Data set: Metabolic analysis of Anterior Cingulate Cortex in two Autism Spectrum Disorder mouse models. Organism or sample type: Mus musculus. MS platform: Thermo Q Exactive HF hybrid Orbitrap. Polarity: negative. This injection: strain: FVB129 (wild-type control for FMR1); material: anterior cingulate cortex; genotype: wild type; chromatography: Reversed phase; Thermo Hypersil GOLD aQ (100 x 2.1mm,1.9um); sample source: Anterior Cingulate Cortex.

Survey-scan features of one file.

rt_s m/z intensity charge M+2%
82 400.9779 3.0e5 - -
82 185.0435 3.0e5 - -
82 513.9320 2.0e5 1 -
82 362.0513 1.6e5 - -
82 373.0109 1.5e5 - -
82 103.0405 1.4e5 - -
82 401.9388 1.4e5 - -
82 167.0215 1.3e5 - -
82 159.0667 1.0e5 - -
82 253.0936 9.3e4 - -
82 112.9860 9.2e4 - -
82 113.0248 9.0e4 - -
82 195.0322 7.6e4 - -
82 129.0198 4.0e5 - -
82 222.0989 3.1e5 - -
82 306.0773 2.2e5 - -
82 166.0184 2.1e5 - -
82 233.0310 1.9e5 - -
82 426.0233 1.6e5 - -
82 163.0617 1.6e5 - -
82 347.0406 9.2e4 - -
82 198.9320 8.3e4 - -
82 401.1311 8.1e4 - -
82 595.9355 7.8e4 - -
82 534.9301 7.4e4 - -
83 497.9581 5.0e5 1 14
83 185.0130 4.3e5 - -
83 303.9616 4.2e5 - -
83 173.0097 2.4e5 - -
83 142.9991 2.2e5 - -
83 130.0514 1.7e5 - -
83 178.0184 1.6e5 - -
83 382.1013 1.5e5 - -
83 145.0147 1.1e5 - -
83 217.0833 8.1e4 - -
83 263.0131 7.4e4 - -
83 212.0543 7.0e4 - -
83 580.9604 6.8e4 - -
83 318.9737 5.3e5 1 -
83 414.9569 4.4e5 - -
83 496.9602 3.5e5 - -
83 302.9639 2.4e5 - -
83 198.0751 2.3e5 - -
83 416.9529 2.2e5 1 21
83 431.9288 2.0e5 - -
83 131.9448 1.8e5 - -
83 145.0987 1.7e5 - -
83 293.0322 1.5e5 - -
83 512.9338 1.4e5 - -
83 257.2399 1.1e5 - -
83 400.9412 9.4e4 - -
83 304.9582 8.8e4 - -
83 434.9493 8.7e4 - -
83 133.0511 8.7e4 - -
83 123.0092 8.5e4 - -
83 430.9307 8.2e4 - -
83 533.9297 8.0e4 - -
83 360.9904 7.8e4 - -
83 499.9163 7.2e4 - -
84 332.9537 4.6e5 - -
84 311.2962 1.1e5 - -
84 482.9446 9.5e4 - -
84 101.9341 8.7e4 - -
84 278.9873 7.8e4 - -
84 283.0293 7.7e4 - -
84 300.8522 7.1e4 - -
84 235.9093 2.4e5 - -
84 452.9272 2.3e5 - -
84 236.0431 1.8e5 - -
84 591.9172 1.0e5 - -
84 283.1777 7.6e4 - -
84 255.1597 7.5e4 - -
85 113.9266 3.9e5 - -
85 140.9885 2.6e5 - -
85 181.0097 1.3e5 - -
85 234.9138 1.2e5 - -
85 319.9355 8.4e4 - -
85 133.9241 8.4e4 - -
85 141.0121 8.1e4 - -
85 333.9512 5.6e5 - -
85 117.9195 2.6e5 - -
85 334.9485 1.9e5 1 -
85 592.9153 1.0e5 1 -
85 173.1048 9.8e4 - -
85 318.9382 9.1e4 - -
85 320.9724 8.4e4 - -
85 435.9478 1.3e5 - -
85 576.9411 9.1e4 - -
85 575.9430 8.7e4 - -
87 235.0412 1.7e5 - -
87 453.9245 1.1e5 - -
87 346.0565 8.3e4 - -
87 494.9375 7.3e4 - -
88 236.0399 2.8e5 - -
88 353.9442 1.5e5 - -
88 283.3517 7.8e4 - -
88 450.9301 7.3e4 - -
88 509.9136 7.6e4 - -
89 451.9297 2.3e5 - -
90 236.0363 2.1e5 - -
